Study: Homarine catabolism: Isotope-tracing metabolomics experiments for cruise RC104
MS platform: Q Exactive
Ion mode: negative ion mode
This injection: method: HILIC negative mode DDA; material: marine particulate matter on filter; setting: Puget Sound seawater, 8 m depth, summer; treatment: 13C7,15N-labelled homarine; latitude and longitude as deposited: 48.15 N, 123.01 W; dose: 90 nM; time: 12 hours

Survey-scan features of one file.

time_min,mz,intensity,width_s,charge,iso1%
1.59,288.9972,1.9e4,7,-,-
1.59,249.1492,1.8e4,25,-,-
1.59,281.1755,1.8e4,27,-,-
1.59,61.0199,1.5e4,8,-,-
1.59,211.7863,1.3e4,41,-,-
1.59,318.9793,1.2e4,7,-,-
1.59,315.1598,1.2e4,16,-,-
1.61,349.2016,5.4e4,28,-,-
1.61,212.2369,2.6e4,35,-,-
1.61,187.1330,2.2e4,9,-,-
1.61,117.0544,1.5e4,38,-,-
1.61,349.1650,1.2e4,12,-,-
1.63,173.1173,7.2e4,17,-,-
1.63,165.0911,5.1e4,18,-,-
1.63,279.1598,4.6e4,20,-,-
1.63,313.1442,2.7e4,15,-,-
1.63,303.1597,2.2e4,9,-,-
1.63,129.0145,2.1e4,13,-,-
1.63,221.1176,1.9e4,17,-,-
1.63,182.9304,1.3e4,24,-,-
1.65,302.0250,4.9e4,7,-,-
1.65,165.0398,3.7e4,24,-,-
1.65,173.0045,3.6e4,24,-,-
1.65,225.0068,2.2e4,28,-,-
1.65,309.2069,1.4e4,17,-,-
1.65,241.1439,1.3e4,19,-,-
1.68,145.0508,6.3e4,9,-,-
1.68,151.0753,2.1e4,25,-,-
1.68,199.1332,2.0e4,38,-,-
1.68,215.1646,1.5e4,9,-,-
1.68,350.2049,1.3e4,27,-,-
1.68,505.2283,1.3e4,20,-,-
1.70,173.0221,4.5e4,15,-,-
1.70,207.1019,4.0e4,12,-,-
1.70,271.0855,2.9e4,16,-,-
1.70,195.1020,1.8e4,20,-,-
1.70,133.9435,1.8e4,24,-,-
1.70,162.0774,1.3e4,23,-,-
1.70,308.1942,1.2e4,13,-,-
1.72,153.0910,4.6e4,17,-,-
